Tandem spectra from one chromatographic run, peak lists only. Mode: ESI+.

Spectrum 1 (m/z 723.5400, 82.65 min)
231.2329|4.5
364.3089|10.8
365.3270|10.9
597.2819|14.7
599.5551|100.0
600.5115|6.5
608.5045|14.4
625.5565|7.3
663.5306|8.4
664.3613|13.9
705.5710|11.0
706.6169|36.0

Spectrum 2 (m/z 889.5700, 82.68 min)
205.0900|6.5
263.2241|6.1
282.9658|35.1
283.9512|12.6
285.0380|14.2
326.3546|6.5
417.1069|8.5
429.1016|6.1
505.2028|22.9
531.5827|7.3
538.2555|7.2
564.6773|12.0
578.3896|11.5
589.5446|15.5
590.5954|36.5
592.5042|6.2
601.5785|8.5
603.4706|16.1
604.5571|19.8
605.6052|12.4
606.6510|6.2
607.8102|20.1
628.7277|10.8
629.6190|100.0
647.5294|8.2
663.6232|7.6
753.7031|7.5
758.7177|55.4
772.7802|6.8
777.6031|6.5
788.5490|8.2
802.5644|8.0
804.7365|23.8
854.6330|11.2
871.6763|16.4
872.8848|20.8

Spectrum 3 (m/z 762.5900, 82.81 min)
184.0099|100.0
185.0263|21.4
186.0981|12.3
577.5377|21.0
621.5651|6.3
744.4903|4.0

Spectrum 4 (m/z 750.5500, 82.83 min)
361.3016|13.5
364.2197|100.0
365.2921|5.9
387.2256|40.0
390.2426|53.2
392.2547|22.2
609.5972|19.1
707.5488|4.7
732.5900|28.0

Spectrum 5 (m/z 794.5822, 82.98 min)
184.0183|76.1
264.2614|5.6
265.2646|5.7
457.2820|6.8
459.2791|6.7
495.3853|18.3
509.5507|5.1
521.5537|23.4
522.5902|7.0
523.5087|65.4
535.5687|14.0
537.5546|5.1
549.5004|34.7
551.6316|5.2
577.5559|5.8
602.7897|5.1
614.6579|11.6
622.6293|4.4
623.6288|4.8
632.6065|5.7
653.6251|100.0
735.5737|51.5
736.5414|7.7
776.5501|4.7
777.6595|16.1

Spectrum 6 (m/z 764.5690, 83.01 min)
184.0245|20.3
378.2281|37.5
387.4117|10.4
475.2332|6.1
493.5113|15.0
519.4743|12.9
521.5671|10.2
532.4006|4.1
575.5839|5.0
579.5729|19.7
602.7640|5.3
623.6346|100.0
663.6262|4.3
680.0485|4.5
705.4465|11.4
721.5548|11.7
746.6151|18.2
747.7222|12.8
764.5722|18.6

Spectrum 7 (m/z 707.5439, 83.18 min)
184.0183|100.0
184.9862|13.3
186.0611|6.5
580.4879|6.6
581.3960|24.7
689.6703|5.2

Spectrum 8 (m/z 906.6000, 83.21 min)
279.2941|4.7
287.1124|8.6
549.6121|8.2
551.6832|5.8
579.5586|15.7
604.5898|9.1
605.6028|100.0
606.4321|12.7
607.6500|45.9
623.6354|7.1
626.6937|13.8
633.7402|15.2
646.5289|18.5
664.5961|9.8
770.7288|6.0
775.5643|5.4
821.5891|32.0
846.7396|11.9
875.9987|6.3
889.8710|18.9

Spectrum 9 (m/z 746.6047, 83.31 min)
183.9845|100.0
605.5408|87.0
703.5101|12.1

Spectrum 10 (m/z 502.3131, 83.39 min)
361.2643|5.7
377.3148|16.6
484.4511|11.4
485.4106|100.0

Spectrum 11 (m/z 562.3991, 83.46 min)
186.0707|5.1
214.0958|5.4
237.2736|4.5
238.1479|15.1
254.2235|12.9
256.2292|7.0
279.2942|14.7
280.3360|5.0
292.1056|4.1
309.0311|18.3
349.2002|4.9
350.1515|8.2
353.4015|4.3
364.9059|4.1
367.1255|6.0
377.2845|15.3
385.3559|5.7
392.3384|8.6
416.1909|8.5
447.0671|7.1
475.1978|6.0
490.4227|17.3
506.2224|13.7
523.8529|10.1
526.2701|37.4
544.5171|100.0
545.4871|61.2

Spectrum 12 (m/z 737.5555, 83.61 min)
154.9982|11.7
184.1188|12.9
185.0157|7.1
187.1079|6.0
211.0405|7.2
213.1696|6.9
263.2445|100.0
293.1867|4.9
309.3029|7.0
320.2476|5.3
334.8888|4.9
350.3460|4.7
378.4633|10.1
455.3420|9.8
475.4343|18.2
519.3570|9.8
521.7374|6.7
541.9021|4.6
583.5785|23.9
591.6036|22.0
596.4920|14.1
597.4088|5.2
601.6446|10.4
602.7706|16.3
612.5867|5.2
613.6005|29.0
625.6270|5.5
636.5218|5.0
663.5198|52.1
676.1712|6.6
677.4773|10.2
679.5724|12.4
681.4927|5.1
719.7648|10.9
720.7980|18.6
724.5223|7.4

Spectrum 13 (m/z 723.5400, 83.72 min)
184.1366|5.5
249.2267|7.1
359.3065|5.3
360.4147|8.2
364.3472|9.8
365.2661|8.6
577.6371|6.6
597.5153|8.4
599.6270|100.0
600.6779|10.5
625.6677|10.8
663.5350|7.3
680.7274|5.8
705.5403|21.3
706.5767|30.1

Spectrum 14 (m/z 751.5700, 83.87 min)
277.3008|18.4
295.3401|5.4
359.2111|4.6
361.4233|6.9
362.3965|15.7
364.3125|100.0
365.3216|79.4
387.2571|80.5
388.3599|50.9
390.2332|62.1
391.3551|38.2
392.3087|38.6
393.3107|30.5
407.4579|5.3
413.2159|8.5
414.3593|7.4
445.4415|9.0
469.1837|5.7
477.0220|5.0
480.4801|5.1
521.4664|6.9
538.4323|7.4
610.4861|34.9
611.7509|10.6
612.6076|6.5
614.6125|6.1
627.6215|52.2
628.7924|5.6
663.4122|5.4
667.5212|9.3
706.0248|8.0
708.5874|22.8
709.4090|16.7
716.6111|6.0
733.6463|62.4
734.5325|16.2

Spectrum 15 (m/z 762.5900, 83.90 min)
184.0123|100.0
185.0745|22.3
186.0923|14.1
378.3628|4.8
577.6131|24.6
719.4957|4.2

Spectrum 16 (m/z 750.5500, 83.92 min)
184.1305|4.8
359.3441|4.3
361.3435|11.0
364.2563|100.0
365.2999|8.7
387.2562|44.2
390.2563|58.1
392.2402|21.2
609.5793|20.1
707.5476|4.9
732.6438|28.8

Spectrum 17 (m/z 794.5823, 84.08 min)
184.0232|84.5
437.3871|5.2
457.2216|12.4
459.3755|10.0
495.4657|13.3
509.4914|10.1
521.5291|23.7
522.5664|4.0
523.4642|56.1
535.6242|15.1
549.5907|19.2
551.6240|9.1
563.5859|4.2
577.6195|5.5
614.7885|8.3
632.5900|4.5
653.5472|100.0
735.5814|33.2
736.6147|6.6
776.3428|5.1
777.6562|8.6

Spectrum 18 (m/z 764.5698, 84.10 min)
184.0642|19.3
184.9368|11.8
186.0621|6.3
378.3074|10.6
387.3124|4.8
429.2673|7.4
438.5020|4.5
467.3265|6.0
483.3889|4.5
493.3449|16.5
521.5253|5.1
579.4836|5.3
614.0109|4.1
623.5644|100.0
705.5376|16.7
746.3279|11.3

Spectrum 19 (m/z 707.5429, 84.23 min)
184.0324|100.0
185.1793|9.4
186.1055|6.1
331.1310|4.3
580.3978|4.1
581.3210|17.2
583.3460|5.6
592.5500|8.1
651.6005|8.0
668.0722|7.1
689.7361|7.3

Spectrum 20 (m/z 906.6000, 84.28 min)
255.3145|9.3
286.2577|8.2
288.0818|6.6
292.1805|6.6
341.3185|6.3
415.0942|7.1
441.3190|13.9
577.3817|8.1
578.6707|16.4
605.0344|5.2
605.6915|100.0
607.6672|81.2
617.6951|6.8
632.6420|7.3
633.5562|13.7
635.5842|4.3
646.6012|54.2
653.2912|12.3
661.7278|5.8
695.5900|10.7
774.7183|9.3
782.7459|14.4
794.7090|6.1
819.7336|25.4
821.5516|51.1
847.8140|11.7
848.7078|8.6
862.2293|7.7
889.7371|44.1

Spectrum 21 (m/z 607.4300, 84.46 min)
265.2562|15.1
266.2805|11.5
267.2535|7.6
268.2795|5.4
495.2755|6.3
551.3361|100.0
589.6340|4.9
598.6400|14.9

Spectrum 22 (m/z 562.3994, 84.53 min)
137.0988|8.3
140.1254|4.9
190.9784|4.5
194.1202|6.8
203.1805|6.6
227.1711|5.8
250.2847|11.4
251.2477|4.9
255.2980|11.3
279.2577|44.2
280.1266|15.4
294.2728|8.9
301.3026|7.9
305.3172|5.0
306.3835|6.1
316.2235|12.5
324.2771|13.4
338.2542|4.6
342.3691|4.7
343.3472|12.9
380.1706|11.2
426.3930|16.1
441.4067|13.2
447.1780|5.3
459.2798|7.9
469.3699|6.5
477.8575|10.8
484.2589|10.1
487.5021|10.7
494.0816|4.8
502.3518|10.4
507.0884|6.4
518.5716|7.3
527.2995|11.4
544.4964|100.0
545.2651|39.4

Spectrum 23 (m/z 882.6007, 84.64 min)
283.0621|15.3
283.9629|8.4
286.9844|34.1
453.3975|5.5
537.6334|6.8
567.2550|4.7
574.6030|4.8
577.5368|16.6
580.6807|6.5
581.6451|31.3
597.7764|8.1
599.5892|22.9
600.4691|44.6
601.5824|8.8
604.4429|4.9
609.7540|12.1
610.4851|9.3
621.5389|24.9
622.6320|100.0
623.7072|17.3
625.6284|17.0
626.5084|14.3
627.5951|6.0
630.4819|6.6
635.5797|5.3
691.5369|4.8
693.7465|5.5
751.4422|5.3
767.7135|7.2
795.5374|10.2
804.1010|6.0
822.5727|11.0
823.7286|12.2
838.8248|4.8
864.7346|10.2
865.7209|31.3

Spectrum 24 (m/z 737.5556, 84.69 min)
184.1257|21.7
185.0164|5.0
186.1762|5.3
191.9802|4.7
205.1608|4.6
245.2532|7.8
263.3000|100.0
321.1520|4.5
343.4117|6.0
357.2396|9.6
401.3705|10.7
439.1902|5.5
475.3524|9.5
528.8302|5.5
536.5438|7.4
551.1689|5.3
575.3310|9.6
584.5245|5.3
592.3755|5.3
601.3509|6.9
605.6868|4.9
611.5557|5.0
613.6281|36.9
633.6156|4.5
652.6131|9.8
655.8187|6.4
663.4559|17.7
664.5155|6.9
679.6577|10.4
681.5096|5.8
691.4362|8.8
702.5268|11.5
707.5555|6.7
719.4805|9.8
720.6257|37.4
728.7951|13.0

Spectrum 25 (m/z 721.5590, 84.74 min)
184.0011|100.0
185.1436|9.4
469.3234|8.1
592.3383|5.5
595.3273|59.1
596.5107|4.4
597.4952|13.8
606.4417|35.2
661.4462|29.8
703.6343|7.6
704.4597|26.2

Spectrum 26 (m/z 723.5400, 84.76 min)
249.2028|6.7
360.3599|5.9
364.3026|22.2
365.2737|23.5
457.1649|4.6
529.5970|4.3
582.4897|4.5
597.5065|9.0
599.5270|100.0
600.5476|6.5
604.5186|7.6
608.4207|4.2
618.5902|5.7
625.5510|27.1
663.6472|6.9
664.5555|13.5
681.5641|5.6
687.4721|5.8
705.6027|24.0
706.5170|20.6

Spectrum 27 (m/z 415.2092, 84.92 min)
119.0377|100.0
127.0364|6.7
133.0124|5.4
277.1454|10.2
279.1414|4.4
295.0646|30.3

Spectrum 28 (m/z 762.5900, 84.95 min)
184.0201|100.0
185.0125|23.4
186.0768|9.7
577.5426|25.0
621.6184|4.1

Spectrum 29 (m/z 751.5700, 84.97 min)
266.3099|4.6
277.3166|9.6
347.3614|4.4
359.2744|9.3
360.3038|6.9
361.3190|6.6
362.2684|16.9
364.2545|100.0
365.3124|80.4
367.2698|7.2
387.2951|29.6
388.3271|57.8
390.2819|24.7
391.3318|54.9
392.2997|18.0
393.3655|25.1
409.1083|6.0
442.8444|10.4
446.1848|4.1
511.3761|5.9
552.4423|6.0
604.6693|6.9
610.6761|27.9
615.4290|5.8
625.6385|6.3
627.5721|27.6
628.5938|5.9
653.5021|4.2
654.7199|7.6
663.6102|7.9
693.5499|4.4
708.4823|17.2
709.5905|13.4
725.0101|5.3
732.6358|4.1
733.5781|57.5

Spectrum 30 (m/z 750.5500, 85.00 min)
184.0943|4.4
359.2483|5.3
361.2670|17.2
364.2097|100.0
365.3153|10.1
366.2805|6.0
387.2425|38.9
390.2621|63.1
392.3209|20.7
609.6111|15.4
626.5174|5.4
707.5633|7.0
732.5789|27.8

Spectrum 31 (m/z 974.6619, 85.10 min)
306.2339|8.1
348.0817|6.3
399.3072|5.2
437.4562|9.2
532.2800|5.6
561.3817|10.6
591.2949|9.2
614.5275|5.0
627.6877|25.3
628.6694|9.7
649.6356|17.9
654.4551|9.1
655.5353|100.0
657.0102|5.9
670.4462|31.5
675.6464|9.1
703.8254|29.3
780.5602|8.1
789.3365|6.2
838.9197|10.8
843.8701|31.0
854.5351|6.1
857.2258|20.3
889.4169|11.1
892.6427|4.8
914.8552|22.5
917.2238|5.7
932.4181|12.6
956.8441|43.6
957.8054|26.6

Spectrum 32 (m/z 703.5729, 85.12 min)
184.0123|100.0
339.3035|4.3
364.2395|20.4
365.2513|15.1
685.5797|16.5

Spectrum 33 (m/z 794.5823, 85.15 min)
184.0871|72.1
457.3101|9.8
459.2981|11.3
495.4304|16.3
509.5063|4.9
510.8336|4.1
521.5632|36.8
523.4642|51.3
535.5587|11.1
537.5653|9.3
549.6127|31.1
551.4073|10.0
577.6019|6.9
614.7711|13.6
632.8099|5.6
653.5364|100.0
735.5583|39.9
736.7849|8.4
776.7571|7.4
777.6365|11.8
794.5873|24.1

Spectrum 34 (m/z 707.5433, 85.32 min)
184.0066|100.0
185.0868|22.5
581.4656|10.7
592.4060|8.2
606.3438|4.1
689.6347|14.1

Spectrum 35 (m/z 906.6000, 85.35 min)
339.3702|5.9
346.2255|10.7
488.2428|11.2
523.6022|5.2
550.5035|9.1
577.4345|5.3
578.2206|6.7
579.7008|19.8
591.7018|8.7
595.0745|7.2
603.5528|7.7
604.6283|35.9
605.6692|100.0
606.8483|25.7
607.7068|66.9
624.5267|5.1
628.1191|6.5
632.8139|22.9
633.7379|38.3
646.6091|45.7
647.4913|6.8
649.6370|7.1
650.9996|5.5
661.5767|14.1
747.6198|7.8
760.8054|5.8
770.8672|5.2
775.6583|16.5
784.6794|8.5
789.2935|4.7
805.4578|6.1
821.6184|47.9
836.9517|8.0
847.7128|16.7
888.7552|32.6
889.7409|42.9

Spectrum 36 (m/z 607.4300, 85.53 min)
265.3154|12.1
266.2213|14.5
267.2180|16.6
268.2793|4.0
299.2737|6.0
495.3132|7.3
551.3079|100.0
589.2810|8.5
590.3054|4.2

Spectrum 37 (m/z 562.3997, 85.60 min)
121.0695|6.4
124.0598|4.1
149.0934|15.3
169.1298|7.2
232.0157|4.4
255.1005|5.9
280.3465|8.4
294.0233|6.7
305.2698|4.7
307.2948|15.0
311.2895|6.8
325.3929|4.1
336.2985|14.5
338.2219|6.1
353.3776|10.2
380.3518|6.0
381.4146|5.6
428.2338|8.1
429.2049|7.5
460.4100|8.5
475.1166|5.2
478.4376|5.8
499.3640|17.6
503.2466|32.3
507.2467|8.5
516.3879|22.3
534.4299|15.3
535.2590|10.6
544.6927|100.0
545.5507|38.5

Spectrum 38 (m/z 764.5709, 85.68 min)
184.1694|16.9
186.1210|8.1
378.2671|15.1
467.3811|4.6
493.4814|14.1
498.3730|4.4
507.8738|10.9
521.5403|4.4
528.4855|4.4
579.5710|8.6
609.5334|6.2
623.5958|100.0
690.5373|6.6
705.5110|7.4
721.6351|4.3
746.5519|20.2
747.4548|11.4

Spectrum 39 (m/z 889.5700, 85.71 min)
283.0898|12.4
284.1107|7.7
285.1602|4.5
312.1859|4.4
452.4357|4.7
459.3593|4.7
505.1787|23.0
577.6202|4.9
589.6702|6.4
590.6051|11.0
592.7117|4.9
604.4266|12.2
605.6536|14.6
606.7232|7.2
607.6306|22.8
625.5622|4.6
627.5618|8.4
628.7729|9.2
629.5540|100.0
647.6912|4.1
722.5885|6.8
758.5960|42.7
774.6342|6.1
777.9196|18.1
788.7781|8.8
804.6610|15.9
833.7662|9.3
854.3513|7.3
871.5007|4.3
872.7154|10.7

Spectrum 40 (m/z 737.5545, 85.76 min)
159.1361|7.5
184.0484|19.2
185.0566|8.4
263.2624|100.0
281.1344|7.9
303.3367|10.4
319.1443|6.1
376.1999|10.0
378.3325|12.5
379.2760|6.9
439.2644|6.0
451.2901|5.6
456.1285|5.7
464.1855|11.3
473.2500|5.6
475.3307|12.7
485.4765|7.2
519.3166|16.5
529.2723|6.7
541.5473|14.6
553.3308|10.0
591.7604|16.1
601.6273|38.8
604.3182|9.6
606.5368|7.9
608.3297|8.1
613.6069|33.7
653.6531|7.0
663.5425|45.6
674.7000|16.2
677.5419|27.0
679.6237|11.4
696.6624|8.0
702.5446|6.4
719.5904|43.7
720.4428|20.3

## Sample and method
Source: Homo sapiens
MS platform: LTQ Orbitrap Velos
Study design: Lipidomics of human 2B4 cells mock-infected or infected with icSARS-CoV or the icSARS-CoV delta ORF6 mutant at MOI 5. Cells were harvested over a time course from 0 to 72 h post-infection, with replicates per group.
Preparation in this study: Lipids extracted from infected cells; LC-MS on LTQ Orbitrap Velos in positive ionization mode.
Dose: MOI 5
Material: cells
Method: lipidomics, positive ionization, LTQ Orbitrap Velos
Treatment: icSARS-CoV infection
Strain: 2B4
Time: 72 h post-infection
Study: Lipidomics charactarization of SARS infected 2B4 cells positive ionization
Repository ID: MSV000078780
